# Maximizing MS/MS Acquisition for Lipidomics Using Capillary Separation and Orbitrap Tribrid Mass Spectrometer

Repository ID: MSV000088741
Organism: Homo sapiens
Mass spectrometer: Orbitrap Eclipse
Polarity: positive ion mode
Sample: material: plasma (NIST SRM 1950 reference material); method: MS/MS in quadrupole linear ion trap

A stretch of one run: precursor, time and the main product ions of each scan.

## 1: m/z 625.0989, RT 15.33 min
   ProductMz            I
-------------------------
    238.9990         1000
    225.0670          625
    221.0240          614
    222.1210          409
    295.1681          406
    239.9951          402
    226.0250          386
    296.1071          358
    299.0280          293
    300.0560          285
    370.0730          260
     61.9411          247
    166.9621          173
    149.0480          172
    368.9170          150
    522.0170          144
    608.0261          142
     86.9371          105
    150.0341          104
     85.9991           94
    313.1220           79
    280.9691           76
     72.9120           75
    226.9920           72
    354.9920           60
    168.0861           55
    314.0400           54
    228.2150           45
    359.8730           45
    223.1670           42
    104.0601           42
     90.0531           41

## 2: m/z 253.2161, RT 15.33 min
   ProductMz            I
-------------------------
     57.0280         1000
     94.9840          846
     71.0450          692
     81.0611          672
    109.1430          576
     69.0760          540
     99.0120          522
    197.0750          500
    225.2080          472
     83.0580          386
     67.0421          379
    141.1690          354
    123.0960          332
    211.1190          327
     85.1020          319
     97.0540          312
    155.0520          254
    235.1870          254
     54.9670          212
    137.1720          199
    133.0910          184
    113.0980          178
    169.0360          155
    178.9680          155
    111.1190          136
    165.0230          124
    183.1830          123
    147.0791          120
    121.1420          118
    193.1280          117
    135.0231          111
    217.1680           98
    151.1730           85
    105.1020           81
    159.0730           81
     93.1040           79

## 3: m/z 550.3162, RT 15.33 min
   ProductMz            I
-------------------------
    119.1121         1000
    239.0810          490
    240.0721          405
    221.0741          376
    120.0820          268
    370.1281          230
    225.0070          225
    222.1230          215
    226.0181          191
    300.1030          188
    492.3101          166
    296.0511          159
    299.0570          139
    133.0120          139
    295.0920          128
    148.9671          117
    237.1500          115
    166.9500          114
    237.9950          105
    135.1270           98
     72.9861           67
    134.1540           58
    354.9261           56
    280.0661           47
    227.0611           46
    314.0750           44
    167.9980           44
    533.4060           44
    236.1390           42

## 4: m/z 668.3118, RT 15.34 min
   ProductMz            I
-------------------------
    651.3821         1000
    595.2270          471
    633.4000          407
    577.2770          348
    521.2640          149
    183.9931          128
    147.0571           62
    203.1380           59
    119.0480           45
    539.2250           45

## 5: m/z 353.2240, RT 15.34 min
   ProductMz            I
-------------------------
    297.2390         1000
    241.1290          265
    335.2890          117
    121.0980          102
     56.9710           84
    165.0000           65
    109.1160           57
     99.0530           55
     95.0620           47
     81.0770           43
    317.2080           42
    123.0280           42

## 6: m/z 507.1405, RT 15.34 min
   ProductMz            I
-------------------------
    184.0150         1000
    123.0710          775
    123.9690          204
    412.1320          168
    367.2271          100
    411.0990           55
    490.2610           45

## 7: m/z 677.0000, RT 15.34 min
   ProductMz            I
-------------------------
    553.0131         1000
    384.7770          891
    510.9630          761
    468.9870          650
    525.9860          510
    426.7240          465
    441.9070          345
    483.8350          340
    356.9650          277
    399.7500          235
    427.0771          179
    141.9880          148
    510.5551          147
    396.8930          127
    584.7711          119
    460.3590           92
    400.8761           81
    557.7451           77
    440.4080           74
    181.1381           69
    198.0780           66
    526.3050           66
     88.0620           64
    137.0771           61
    155.1560           61
    412.4260           60
    585.1810           60
    651.2170           60
    180.0321           60
    445.0290           60
    585.7471           59
    637.6401           57
    621.0850           55
    474.7630           55
    442.8910           54
    442.4100           52

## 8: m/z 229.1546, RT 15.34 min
   ProductMz            I
-------------------------
    100.0601         1000
     69.0630          193
    107.9930          182
    114.0240          136
     54.8941          133
    115.0301           88
    173.0630           81
    150.8981           77
     95.1200           75
    159.1010           75
     56.9370           70
     88.0780           65
    144.9900           59
    105.0600           58
    211.2050           57
    169.0810           51
    123.0100           50
    130.9900           49
    109.1080           47
     81.0030           44
     97.1071           44
     67.0161           42

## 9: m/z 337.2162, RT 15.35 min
   ProductMz            I
-------------------------
    337.2130         1000
     81.0441          314
     95.1200          269
     67.0270          206
     69.0201          188
    281.1790          188
     56.9991          124
     83.0260          121
     93.1070          110
     54.9990          109
    107.0971           93
    123.0930           85
    121.1451           82
     97.1080           75
     79.0200           66
    135.0581           63
    133.1071           50
    119.0250           42
    149.0940           40
    137.1040           37
     90.9980           36
    147.1000           36
    161.0800           36
    163.1371           34
    263.2280           33
    105.1291           32
    319.2590           30
    111.0290           28
     71.0390           27
     85.0701           26
    175.2020           26
    151.0871           24
    225.1060           23
    277.2270           18
    177.1591           17
    189.0540           16

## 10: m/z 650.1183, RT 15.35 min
   ProductMz            I
-------------------------
    154.0591         1000
    128.1140          910
    172.0220          808
    111.0930          805
    110.0130          462
     83.0561          418
    614.1310          408
     93.0510          375
    126.1650          337
    632.1120          335
    146.0551          223
     98.0851          220
     67.0490          158
    522.0101           88
    135.9820           81
    125.0401           67
    489.9641           63
     69.9911           57
     81.0600           55
    190.0011           52
    168.0350           48
     95.0250           45
    186.1850           44
    184.0360           43
    570.0831           40

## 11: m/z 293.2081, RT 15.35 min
   ProductMz            I
-------------------------
    123.0210         1000
    101.0580          260
    257.2291          186
    149.0011          178
     95.0861          137
    197.0540          128
    275.2810          127
    109.0910          117
    121.0870          100
     56.9470           92
     81.0490           82
    201.1750           72
    191.1571           63
    175.1720           59
    163.1821           55
     71.0141           50
    135.1050           50
    165.1480           50
    147.0151           49
    133.1251           49
     85.0830           48
    193.0610           48
     83.0141           47
     97.1040           47
    161.1241           45
    237.0480           45
     69.0090           43
    107.0070           42
    187.0650           40

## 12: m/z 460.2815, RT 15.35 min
   ProductMz            I
-------------------------
    445.2710         1000
    317.2040          662
     89.1271          530
    316.2061          493
    133.0551          396
    164.9601          260
    134.0800          256
    271.1660          232
    121.0831          221
    242.2350          204
    167.0930          204
    443.2730          195
     71.0261          182
    166.0611          174
    122.0750          168
    135.0860          168
    293.3281          167
    292.3010          136
     90.0610          131
    159.1660          123
    148.9661          121
     91.0551          117
    209.1350          111
    291.1730          106
    123.0950          104
    210.1120          102
    389.1890          101
    249.2010          100
    224.9690           99
    211.0600           93
    119.0850           91
     57.0560           87
    226.0800           83
     72.0040           82
    315.0660           81
    300.0870           76

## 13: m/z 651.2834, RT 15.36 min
   ProductMz            I
-------------------------
    633.2590         1000
    577.3140          742
    595.2321          703
    521.0860          388
    119.1370          326
    128.1051          321
    111.0920          252
    172.0511          250
    154.0800          228
    173.0871          187
    539.0541          165
    615.0920          159
    155.0360          155
    445.0721          155
     93.1121          151
     83.0900          150
    110.1140          147
    147.0680          125
    112.0021          124
    633.8390          119
     67.0520          100
    525.1710           99
    203.2160           99
    128.9971           98
    389.1030           98
    184.0240           86
     98.1370           85
    581.3260           74
    146.0901           67
    465.1041           66
     94.1120           65
    393.1971           56
     99.0370           53
    449.1410           48
    239.0881           45
    489.8530           44

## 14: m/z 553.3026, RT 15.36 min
   ProductMz            I
-------------------------
    460.3720         1000
    184.0891          882
    445.2940          512
    104.1121          456
    184.9610          222
    286.1410          151
    239.1280          140
    535.3531          140
    242.1690          128
    133.0990          126
    240.9680          120
    426.8080          104
    519.2791          101
    223.1140           94
    385.0390           88
    105.0340           88
    221.1260           88
    239.9850           84
    227.1200           84
    222.2381           81
    403.2460           64
    468.8500           64
    404.2360           63
    226.1500           62
    121.0120           58
    299.9580           57
    271.1230           55
    119.0280           54
    406.2750           51
     71.0470           51
     88.9711           50
    204.1760           50
    298.0291           49
    148.9000           48
    372.0960           47
    225.0861           44

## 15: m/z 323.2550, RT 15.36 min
   ProductMz            I
-------------------------
    268.1241         1000
     98.9690          855
     56.9860          553
     81.0830          453
    202.1580          443
    100.9230          299
    115.0510          283
    123.0080          264
     95.0520          254
     58.9080          230
    113.0060          219
    108.9420          202
     97.0620          199
    121.1170          192
    153.0541          188
     83.0801          188
    267.1660          187
    261.1451          168
    212.1821          165
     87.0090          155
     85.0800          154
    144.9940          139
    210.9820          139
    245.0561          130
    135.0740          126
    163.0520          125
     71.0610          120
    149.0000          117
    173.2190          112
    111.0651          103
    309.2531          101
    150.9870           99
    236.0520           97
    211.8180           96
    219.1930           96
    102.0731           91

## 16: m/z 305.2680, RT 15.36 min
   ProductMz            I
-------------------------
     57.0031         1000
    248.9610          948
    287.1760          577
    111.0240          524
    123.1160          476
     71.0821          472
    112.1000          417
    109.1130          385
     68.9861          363
     85.1000          321
     95.0361          293
    164.0401          291
    121.0720          249
    269.1801          245
    135.0930          245
     89.0530          237
     80.9940          214
    107.0150          213
    119.0670          203
    245.2240          179
    165.1680          164
    133.0160          164
    203.0091          139
    149.0700          133
    147.1740          131
    231.0770          129
     93.0740          124
    185.0650          123
    259.0950          122
    177.1160          121
    263.1660          116
    217.1570          114
     97.0751          112
     70.0510          109
    160.9250          108
    173.1150          103

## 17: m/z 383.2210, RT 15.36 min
   ProductMz            I
-------------------------
    327.1340         1000
    383.2210          601
    242.2701          477
     56.9141          125
    365.2120           61
    213.1190           56
    197.1650           56
    355.2180           47
     85.0870           40

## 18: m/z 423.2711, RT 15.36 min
   ProductMz            I
-------------------------
    423.2701         1000
    363.2711          174
    405.4020          109
    113.0230           97
     70.9281           54
    303.1690           49
     88.9660           39
    123.0670           39
    135.0931           38
    387.3880           36
     56.9341           34
    121.1030           33
    128.0450           32
     83.0611           31
    359.2751           31
    149.0100           27
    307.3470           27
    365.1800           26
    349.2670           25
     85.1050           24
    114.0270           24
     97.1060           24
    367.0100           24
     68.9351           23
    165.0141           21
     72.0370           20
    133.0870           19
    127.0590           18
    285.1841           17
     86.0610           17
    387.0300           16
    111.1361           16
    151.0571           16
    147.1360           15
    169.0631           15
     81.0520           13

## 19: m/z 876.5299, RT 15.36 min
   ProductMz            I
-------------------------
    401.2080         1000
    201.1610          823
    313.2250          814
    601.2841          174
    111.0461          150
    129.0470          109
    513.3271          103
    183.0840           91
    529.3540           75
    713.5020           75
    255.2330           71
    273.2330           49

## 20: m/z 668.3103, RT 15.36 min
   ProductMz            I
-------------------------
    242.2101         1000
    243.2041          535
    557.1461          418
    326.9200          280
    613.2280          222
    652.3060          194
    596.2680          153
    634.2460          138
    613.5470          134
    578.1370          133
    565.3980          128
    509.1280          121
    383.1070           98
    565.0720           97
    283.0861           89
    651.4370           85
    557.6700           79
    227.1360           70
    621.2900           69
    383.4290           65
    609.2340           62
    202.1960           60
    623.3561           60
    119.1000           53
     83.0171           47
    539.0020           46
    345.1340           46
    581.2601           42
    630.4780           42
    211.1220           40

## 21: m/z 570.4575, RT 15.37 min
   ProductMz            I
-------------------------
    184.0921         1000
    104.1070          395
    133.0851          210
     89.0311          182
    552.3511           99
     71.0680           83
    177.0410           60
     86.0471           60
    553.5350           60
     85.0970           56
    371.2560           45

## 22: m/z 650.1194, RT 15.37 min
   ProductMz            I
-------------------------
    119.0991         1000
    128.0611          996
    154.0280          841
    172.0140          741
    615.1110          678
    633.0850          653
    155.0460          604
    173.0791          555
     93.0370          540
    126.0390          539
    595.2950          516
    633.4531          428
    129.0811          427
    112.1240          415
    110.0371          414
     83.0331          379
    127.0491          358
     98.0660          334
    577.2811          307
    550.9810          293
     84.0990          276
    521.1480          250
    133.0020          213
     94.0720          199
    147.1430          172
    539.1121          157
     67.0261          156
    445.0270          143
     71.0580          135
    146.0561          129
    137.0661          113
     97.0701          106
    466.7951          103
    125.0290          103
    355.1490          100
    507.2070          100

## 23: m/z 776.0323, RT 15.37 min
   ProductMz            I
-------------------------
    514.7291         1000
    511.0091          840
    384.8311          805
    606.0250          771
    426.7040          737
    716.0790          688
    468.7561          626
    578.9391          522
    184.0360          446
    483.8031          417
    469.0920          347
    542.7921          316
    400.7231          308
    484.9871          287
    356.8741          276
    440.8591          241
    430.9471          222
    521.7700          190
    425.6951          181
    225.0911          167
    442.0830          167
    642.6970          166
    202.0771          165
    543.1510          159
    278.0201          157
    526.8690          153
    542.0440          151
    608.5731          146
    401.2451          145
    552.9460          142
    438.0141          139
    584.9410          136
    553.4811          131
    550.6040          123
    400.1841          122
    102.0590          122

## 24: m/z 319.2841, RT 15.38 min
   ProductMz            I
-------------------------
     56.9471         1000
     71.0360          839
     85.0841          641
     89.0090          632
    301.2310          623
     95.1050          401
    121.0010          326
    133.0700          312
    259.1920          281
     81.0520          261
     97.1170          254
    135.1451          251
    109.1021          239
    123.1200          231
     44.9310          191
    149.0201          183
    151.0890          179
    107.0460          177
     99.0290          172
    283.1840          159
    263.0440          154
    273.2610          152
    248.1250          149
    161.1590          146
     69.0010          144
    193.0931          130
     67.0860          125
    189.1850          122
    147.0240          120
    277.0080          118
    203.1560          117
    137.1110          106
    125.0790          105
     90.9841          105
    249.1411          103
    266.2290           99

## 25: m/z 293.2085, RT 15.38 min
   ProductMz            I
-------------------------
    221.0721         1000
    203.0441          587
    161.0990          400
     56.9391          377
    123.0000          297
    124.0830          291
    165.0930          183
    276.0260          173
    171.0171          133
    109.0840          118
    101.0411          117
    238.2081           97
     95.0251           88
    102.0991           86
    175.1971           80
    258.2540           74
    277.0440           73
    150.0470           73
    198.2460           67
    192.2010           67
     87.1020           65
    236.0581           64
    206.1520           63
    248.1320           58
     81.0310           57
    234.0710           56
    148.9310           50
    136.0251           49
     84.9610           49
    121.0230           47
     58.9850           45
    157.0860           45
    106.9860           42
    215.9541           42
    111.1280           40

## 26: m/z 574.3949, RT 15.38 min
   ProductMz            I
-------------------------
    132.9230         1000
     72.9460          920
     89.0480          835
    292.2400          618
    404.1930          497
     71.0370          478
    121.0950          453
    248.1510          390
    177.1060          388
     85.1141          340
    120.0410          313
    147.9490          288
    515.1470          269
    117.0581          260
    530.3831          260
     87.0021          256
    166.1151          249
    135.0670          239
    165.1370          238
    291.2150          220
     73.9961          216
    336.1480          202
    247.2441          200
    454.4661          185
    210.0811          183
    539.3720          183
     89.9220          182
    403.3770          181
    275.0170          169
    557.2620          161
    149.1670          160
    557.6050          160
    289.2981          158
     99.9650          149
    123.1070          147
    242.2370          145

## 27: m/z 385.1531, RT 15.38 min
   ProductMz            I
-------------------------
    331.1161         1000
    227.0511          261
    275.0960          195
    224.9590          153
    223.1181          118
    241.1001           96
     91.0021           86
    301.1270           83
    239.0240           82
    221.1140           76
    167.0880           76
    148.9900           75
    226.0701           67
     81.0191           66
    245.8810           66
    299.0280           63
     93.0790           61
     95.0650           58
     73.0390           56
    228.9070           47
    369.1960           46
     67.0560           45
    133.0780           43
    161.9040           42

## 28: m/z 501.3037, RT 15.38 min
   ProductMz            I
-------------------------
    458.3380         1000
    343.2170          222
    440.1520          176
    243.0720          109
    359.1931           97
     97.0361           86
    338.3820           83
    455.4010           63
    457.3890           59
    457.0641           57

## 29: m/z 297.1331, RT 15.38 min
   ProductMz            I
-------------------------
    227.1281         1000
    241.1060          448
    225.0540          410
     56.9641          368
    133.0910          366
     80.9961          330
     69.0861          267
     73.0041          227
     90.9820          227
    279.2210          222
     97.1130          221
    109.0521          208
     93.0990          183
    121.0710          180
     71.0390          175
    283.0251          172
    280.9731          159
    226.0220          142
     85.0710          140
    229.0910          136
    135.1741          132
     67.0311          131
    183.1281          108
    107.0621           96
    137.0350           93
    251.0250           92
     75.0651           91
    123.1260           86
    267.0270           82
    233.1280           80
    149.1310           78
    237.1730           78
    139.0011           74
     79.0840           72
    199.0961           69
    111.0870           65

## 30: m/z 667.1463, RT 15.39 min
   ProductMz            I
-------------------------
    128.0470         1000
    172.0000          792
    154.0330          709
    111.1431          545
    632.2531          534
    110.1170          367
    146.1261          311
    184.0540          263
    614.1600          257
     93.0560          240
     83.0370          160
    126.0110          151
    522.1801          135
    521.8151          111
     97.9520          109
    461.2180          108
    537.1931          105
    533.6460           92
    613.7581           92
    526.4371           80
    649.3740           79
    515.1871           77
    524.4061           72
    464.9910           71
    631.7470           71
    215.1030           65
    565.7010           65
    622.2460           63
    473.7601           61
    631.4210           60
    538.2040           60
    547.1250           59
    553.3080           59
    571.0931           58
    104.9330           58
    575.1541           57
